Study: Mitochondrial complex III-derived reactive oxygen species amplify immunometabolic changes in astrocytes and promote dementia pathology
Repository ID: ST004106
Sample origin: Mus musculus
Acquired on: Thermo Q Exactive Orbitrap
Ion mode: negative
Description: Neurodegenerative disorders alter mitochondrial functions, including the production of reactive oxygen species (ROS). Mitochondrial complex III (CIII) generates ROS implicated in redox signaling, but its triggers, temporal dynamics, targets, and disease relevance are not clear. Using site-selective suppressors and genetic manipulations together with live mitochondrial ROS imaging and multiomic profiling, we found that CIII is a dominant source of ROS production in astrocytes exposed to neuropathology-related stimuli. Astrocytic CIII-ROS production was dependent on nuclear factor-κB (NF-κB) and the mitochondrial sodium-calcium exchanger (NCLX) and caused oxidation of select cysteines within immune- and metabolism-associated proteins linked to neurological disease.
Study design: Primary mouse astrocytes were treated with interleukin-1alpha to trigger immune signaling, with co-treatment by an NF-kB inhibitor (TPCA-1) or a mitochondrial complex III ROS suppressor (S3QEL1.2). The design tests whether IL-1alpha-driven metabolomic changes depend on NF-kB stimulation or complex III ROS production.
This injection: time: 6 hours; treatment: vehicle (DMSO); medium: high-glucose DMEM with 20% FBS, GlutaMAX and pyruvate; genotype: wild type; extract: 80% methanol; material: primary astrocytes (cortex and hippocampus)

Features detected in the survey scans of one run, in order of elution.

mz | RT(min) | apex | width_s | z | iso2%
214.110 | 2.15 | 7.4e4 | 10 | - | -
241.181 | 2.15 | 7.1e4 | 14 | - | -
313.238 | 2.15 | 6.1e4 | 26 | - | -
283.191 | 2.15 | 4.8e4 | 10 | - | -
271.228 | 2.17 | 1.9e5 | 26 | 1 | -
602.346 | 2.17 | 1.6e5 | 22 | 1 | -
464.314 | 2.17 | 6.9e4 | 22 | - | -
492.345 | 2.17 | 6.2e4 | 24 | - | -
628.361 | 2.17 | 5.8e4 | 9 | - | -
584.356 | 2.17 | 4.0e4 | 14 | - | -
582.340 | 2.17 | 3.6e4 | 9 | - | -
580.361 | 2.19 | 3.5e5 | 24 | 1 | -
583.380 | 2.19 | 1.5e5 | 21 | - | -
197.154 | 2.19 | 5.9e4 | 12 | - | -
568.361 | 2.19 | 5.8e4 | 22 | - | -
578.345 | 2.19 | 4.9e4 | 24 | - | -
150.019 | 2.19 | 4.8e4 | 180 | - | -
241.108 | 2.19 | 4.0e4 | 7 | - | -
482.294 | 2.21 | 9.9e4 | 20 | - | -
269.139 | 2.21 | 6.8e4 | 17 | - | -
538.351 | 2.21 | 4.4e4 | 19 | - | -
140.072 | 2.21 | 4.0e4 | 71 | - | -
145.025 | 2.21 | 3.7e4 | 176 | - | -
185.154 | 2.23 | 1.8e5 | 14 | - | -
315.254 | 2.23 | 7.5e4 | 20 | - | -
215.165 | 2.23 | 6.0e4 | 14 | - | -
244.137 | 2.23 | 4.5e4 | 10 | - | -
179.046 | 2.23 | 4.1e4 | 37 | - | -
556.324 | 2.25 | 8.1e4 | 19 | - | -
524.277 | 2.25 | 5.4e4 | 23 | - | -
401.087 | 2.25 | 4.9e4 | 9 | - | -
102.038 | 2.25 | 3.7e4 | 112 | - | -
230.996 | 2.27 | 2.4e5 | 10 | - | -
367.064 | 2.27 | 1.9e5 | 13 | 1 | -
552.330 | 2.27 | 1.2e5 | 21 | 1 | -
478.293 | 2.27 | 6.4e4 | 21 | - | -
480.309 | 2.27 | 5.4e4 | 25 | - | -
462.298 | 2.27 | 5.0e4 | 23 | - | -
227.165 | 2.27 | 4.7e4 | 15 | - | -
540.330 | 2.30 | 6.1e4 | 21 | - | -
